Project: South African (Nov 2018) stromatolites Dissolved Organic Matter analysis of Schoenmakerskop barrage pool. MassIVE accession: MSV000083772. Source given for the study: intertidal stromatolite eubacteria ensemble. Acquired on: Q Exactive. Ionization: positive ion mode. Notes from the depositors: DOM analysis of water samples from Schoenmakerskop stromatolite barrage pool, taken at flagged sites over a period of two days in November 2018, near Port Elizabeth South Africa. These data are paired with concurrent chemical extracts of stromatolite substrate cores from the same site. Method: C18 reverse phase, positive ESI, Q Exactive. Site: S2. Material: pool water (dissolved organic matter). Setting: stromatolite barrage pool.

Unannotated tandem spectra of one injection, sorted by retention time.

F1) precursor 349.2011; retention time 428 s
{"ions": [[95.0855, 477], [107.0854, 506], [119.0855, 487], [123.0804, 423], [133.1011, 455], [135.0804, 454], [145.1012, 424], [161.0961, 403], [215.1426, 401], [243.1382, 444], [285.1500, 620], [285.1862, 784], [303.1603, 632], [303.1968, 450], [313.1448, 494], [313.1814, 701], [331.1553, 974], [331.1926, 999]]}

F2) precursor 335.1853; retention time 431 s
{"ions": [[93.0699, 344], [95.0856, 330], [107.0856, 337], [109.0647, 292], [119.0855, 343], [133.1010, 308], [135.0804, 292], [145.1011, 309], [149.0961, 312], [159.1169, 294], [271.1692, 450], [289.1796, 389], [299.1641, 389], [299.2005, 310], [317.1382, 314], [317.1745, 814], [317.2112, 369], [335.1831, 999]]}

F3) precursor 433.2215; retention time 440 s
{"ions": [[95.0855, 395], [107.0855, 497], [109.0648, 398], [109.1013, 392], [119.0854, 444], [121.1011, 422], [123.0804, 467], [133.1009, 372], [145.1010, 463], [149.0961, 442], [159.1167, 397], [161.0958, 419], [369.2096, 403], [387.1748, 390], [397.2022, 476], [415.1712, 522], [415.2178, 806], [433.2274, 999]]}

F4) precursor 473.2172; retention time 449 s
{"ions": [[93.0699, 220], [95.0854, 255], [107.0854, 244], [109.1011, 226], [119.0856, 259], [121.1010, 249], [123.0805, 207], [133.1014, 210], [135.0803, 251], [145.1011, 200], [149.0963, 203], [279.1373, 370], [339.1566, 227], [367.1873, 222], [395.1838, 281], [423.1794, 340], [455.1992, 456], [473.2113, 999]]}

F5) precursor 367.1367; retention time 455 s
{"ions": [[93.0698, 162], [95.0855, 210], [107.0854, 210], [109.0649, 161], [109.1013, 183], [119.0855, 179], [149.0962, 193], [159.1168, 170], [216.1098, 184], [234.1208, 226], [244.1050, 181], [262.1155, 385], [331.1903, 174], [332.1567, 185], [332.1934, 174], [349.2029, 178], [350.1671, 340], [367.1330, 999]]}

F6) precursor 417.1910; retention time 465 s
{"ions": [[93.0698, 364], [95.0855, 340], [107.0854, 432], [109.0647, 369], [119.0856, 379], [121.1011, 342], [123.0804, 379], [133.1010, 383], [135.0805, 327], [145.1010, 356], [159.1167, 300], [353.1736, 344], [371.1841, 332], [381.1685, 370], [381.2070, 352], [399.1783, 633], [399.2184, 536], [417.1882, 999]]}

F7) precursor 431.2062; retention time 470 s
{"ions": [[81.0699, 299], [93.0699, 286], [95.0854, 371], [105.0698, 294], [107.0855, 417], [109.0647, 292], [109.1013, 339], [119.0854, 288], [121.1009, 290], [123.0802, 282], [135.0805, 275], [145.1011, 302], [149.0960, 277], [159.1168, 280], [367.1886, 340], [413.1918, 479], [413.2343, 285], [431.1999, 999]]}

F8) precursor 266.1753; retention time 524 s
{"ions": [[95.0491, 142], [109.0648, 268], [119.0854, 86], [135.0803, 302], [177.1273, 979], [189.1267, 96], [203.1430, 496], [205.1586, 999], [206.1623, 82], [220.1692, 212], [221.1537, 112], [231.1379, 219], [234.1207, 110], [234.1491, 130], [248.1369, 96], [248.1652, 485], [249.1486, 497], [266.1774, 515]]}

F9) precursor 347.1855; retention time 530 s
{"ions": [[81.0701, 228], [95.0855, 272], [107.0855, 317], [109.1013, 250], [119.0856, 222], [135.0803, 286], [187.1118, 250], [213.1274, 235], [215.1430, 218], [269.1898, 999], [273.1846, 907], [283.1695, 215], [301.1802, 296], [311.1640, 292], [315.1954, 297], [329.1743, 550], [329.2118, 290], [347.1831, 892]]}

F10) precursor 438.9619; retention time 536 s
{"ions": [[240.9540, 106], [352.9638, 68], [369.9426, 276], [371.9383, 999], [398.9490, 115], [418.9552, 544], [438.9619, 110]]}

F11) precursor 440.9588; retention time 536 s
{"ions": [[95.0855, 34], [107.0854, 31], [242.9512, 105], [354.9608, 60], [371.9397, 276], [373.9354, 999], [400.9460, 104], [420.9526, 508], [440.9582, 117]]}

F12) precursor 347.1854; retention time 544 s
{"ions": [[81.0701, 336], [95.0855, 340], [105.0699, 233], [107.0855, 346], [109.0648, 231], [109.1012, 310], [119.0855, 283], [121.1011, 318], [133.1011, 246], [159.1168, 240], [161.0960, 346], [231.1015, 231], [283.1694, 296], [301.1797, 327], [311.1641, 273], [329.1736, 399], [329.2117, 405], [347.1830, 999]]}

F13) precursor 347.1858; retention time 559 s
{"ions": [[81.0700, 374], [93.0699, 329], [95.0856, 496], [107.0856, 463], [109.0648, 283], [109.1011, 365], [119.0854, 313], [121.1012, 415], [133.1010, 293], [145.1013, 293], [159.1169, 291], [171.1168, 269], [228.2039, 279], [283.1079, 394], [301.1802, 369], [329.1739, 616], [329.2120, 307], [347.1830, 999]]}

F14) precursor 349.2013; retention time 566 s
{"ions": [[81.0700, 464], [93.0699, 389], [95.0855, 512], [99.0441, 417], [107.0855, 472], [109.0648, 432], [109.1013, 520], [119.0856, 468], [121.1012, 462], [145.1011, 417], [215.1070, 569], [233.1171, 524], [285.1859, 473], [303.1761, 442], [303.1968, 423], [313.1799, 496], [331.1902, 999], [349.1984, 895]]}

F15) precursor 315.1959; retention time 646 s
{"ions": [[81.0700, 230], [95.0855, 212], [105.0698, 143], [107.0855, 201], [109.1012, 618], [119.0857, 142], [121.1011, 216], [123.1168, 238], [135.0804, 172], [145.1009, 153], [151.1117, 170], [201.1272, 379], [217.1590, 178], [233.1167, 185], [283.2055, 262], [297.1851, 384], [297.3345, 244], [315.1989, 999]]}

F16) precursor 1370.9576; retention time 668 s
{"ions": [[327.0752, 31], [383.1404, 187], [439.2038, 457], [495.2660, 999], [496.2671, 64], [551.3284, 475], [552.3322, 46], [607.3906, 507], [608.3957, 42], [663.4541, 755], [664.4544, 61], [665.4559, 30], [708.5103, 71]]}

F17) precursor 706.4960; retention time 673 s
{"ions": [[91.0576, 34], [327.0775, 88], [357.0663, 35], [383.1408, 230], [439.2034, 500], [495.2657, 999], [551.3283, 569], [607.3907, 625], [663.4537, 423]]}

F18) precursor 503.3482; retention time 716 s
{"ions": [[235.0519, 290], [236.0555, 192], [291.1146, 381], [292.1179, 435], [347.1773, 512], [348.1807, 999], [403.2397, 141], [404.2432, 543], [460.3059, 268]]}

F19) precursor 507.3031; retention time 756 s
{"ions": [[97.0284, 999], [104.9679, 43], [138.9732, 37], [164.9896, 55], [194.9997, 286], [219.0003, 33], [237.0103, 143], [371.1631, 177], [507.3022, 941]]}

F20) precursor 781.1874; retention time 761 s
{"ions": [[91.0574, 224], [93.0542, 60], [167.0554, 67], [287.0068, 82], [288.0078, 59], [299.0621, 60], [300.0635, 54], [301.0590, 127], [302.0591, 87], [355.0719, 66], [356.0707, 71], [357.0675, 135], [358.0681, 174], [361.0272, 64], [362.0272, 84], [363.0255, 60], [432.0864, 60], [781.1872, 999]]}

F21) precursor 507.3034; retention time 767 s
{"ions": [[97.0284, 999], [164.9889, 46], [194.9995, 256], [237.0100, 132], [371.1633, 117], [507.3028, 841]]}

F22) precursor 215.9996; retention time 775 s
{"ions": [[87.9771, 999], [173.9886, 619], [174.1026, 34]]}

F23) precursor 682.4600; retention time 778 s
{"ions": [[327.0791, 58], [367.1090, 102], [383.1399, 85], [423.1719, 250], [439.2033, 80], [441.1828, 39], [479.2344, 465], [497.2453, 180], [535.2975, 459], [553.3060, 124], [591.3598, 802], [609.3726, 132], [647.4224, 999], [665.4336, 85]]}

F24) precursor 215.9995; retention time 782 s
{"ions": [[87.9770, 999], [173.9886, 576], [174.1027, 31], [175.0980, 36]]}

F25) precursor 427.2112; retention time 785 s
{"ions": [[142.9384, 127], [385.1781, 122], [386.1815, 946], [427.2097, 999]]}

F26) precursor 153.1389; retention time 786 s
{"ions": [[79.9967, 82], [88.0043, 35], [89.0020, 999], [98.0073, 295], [100.0142, 47], [101.0111, 172], [112.0178, 419], [117.9594, 270], [118.9675, 43], [135.9700, 163], [140.9753, 107], [153.1385, 263]]}

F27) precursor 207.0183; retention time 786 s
{"ions": [[115.9641, 999], [116.9719, 65], [133.9746, 401], [156.9907, 102], [165.9909, 88], [184.0015, 137]]}

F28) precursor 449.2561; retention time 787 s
{"ions": [[220.9053, 46], [232.9276, 42], [238.9162, 30], [248.9011, 180], [266.9113, 131], [338.8032, 32], [369.2974, 999]]}

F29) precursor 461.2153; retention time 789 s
{"ions": [[84.9600, 88], [174.9002, 88], [192.9103, 191], [210.9214, 112], [220.9056, 235], [230.8898, 98], [238.9161, 145], [248.9004, 999], [250.9014, 106], [266.9112, 644], [268.9115, 128], [271.9158, 73], [284.9219, 71], [289.9269, 90], [396.8312, 99], [415.1830, 981], [433.1937, 421], [451.2075, 65]]}
